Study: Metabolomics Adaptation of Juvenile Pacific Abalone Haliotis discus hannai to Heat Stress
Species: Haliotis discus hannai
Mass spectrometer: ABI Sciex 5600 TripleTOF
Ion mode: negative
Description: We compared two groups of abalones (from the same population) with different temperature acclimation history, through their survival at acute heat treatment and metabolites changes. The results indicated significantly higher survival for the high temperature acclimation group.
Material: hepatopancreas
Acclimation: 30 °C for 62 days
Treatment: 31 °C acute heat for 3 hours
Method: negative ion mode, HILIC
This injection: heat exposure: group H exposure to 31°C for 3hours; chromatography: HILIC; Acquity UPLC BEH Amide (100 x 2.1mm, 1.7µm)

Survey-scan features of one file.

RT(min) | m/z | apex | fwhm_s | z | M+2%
6.40 | 287.064 | 5.4e3 | 3 | - | -
6.40 | 605.260 | 3.8e3 | 3 | - | -
6.40 | 115.008 | 3.4e3 | 5 | - | -
6.40 | 301.079 | 2.0e3 | 5 | - | -
6.40 | 584.396 | 1.4e3 | 4 | 1 | -
6.42 | 154.019 | 2.0e3 | 5 | - | -
6.44 | 247.105 | 2.3e3 | 3 | - | -
6.47 | 451.350 | 3.1e3 | 25 | 1 | -
6.47 | 480.205 | 2.9e3 | 3 | 1 | -
6.47 | 332.162 | 2.8e3 | 5 | - | -
6.47 | 811.272 | 1.8e3 | 5 | - | -
6.47 | 660.227 | 1.4e3 | 3 | - | -
6.47 | 622.289 | 1.3e3 | 3 | 1 | -
6.48 | 530.345 | 1.7e3 | 24 | - | -
6.49 | 253.069 | 8.1e3 | 4 | 1 | -
6.49 | 160.069 | 3.0e3 | 4 | - | -
6.49 | 382.118 | 1.3e3 | 5 | - | -
6.51 | 321.145 | 1.5e4 | 4 | 1 | -
6.51 | 432.267 | 8.6e3 | 25 | - | -
6.51 | 627.255 | 1.4e3 | 11 | 1 | -
6.51 | 455.118 | 1.3e3 | 6 | - | -
6.51 | 665.287 | 1.3e3 | 5 | 1 | -
6.52 | 464.211 | 9.1e3 | 4 | 1 | -
6.52 | 349.057 | 7.4e3 | 3 | 1 | -
6.52 | 406.139 | 4.0e3 | 4 | - | -
6.52 | 343.140 | 3.2e3 | 4 | 1 | -
6.52 | 502.348 | 1.7e3 | 24 | - | -
6.53 | 320.161 | 1.7e3 | 15 | - | -
6.55 | 133.020 | 7.6e3 | 17 | 1 | -
6.55 | 291.050 | 4.5e3 | 5 | - | -
6.55 | 454.051 | 1.5e3 | 9 | - | -
6.56 | 404.123 | 1.0e4 | 9 | 1 | -
6.56 | 268.098 | 7.9e3 | 4 | 1 | -
6.56 | 341.125 | 4.8e3 | 9 | - | -
6.57 | 744.342 | 1.3e4 | 4 | 1 | 8
6.57 | 348.072 | 1.6e3 | 4 | - | -
6.59 | 517.148 | 1.4e3 | 3 | - | -
6.60 | 175.032 | 1.3e4 | 4 | 1 | -
6.60 | 386.052 | 3.6e3 | 3 | - | -
6.60 | 456.067 | 3.2e3 | 4 | 1 | -
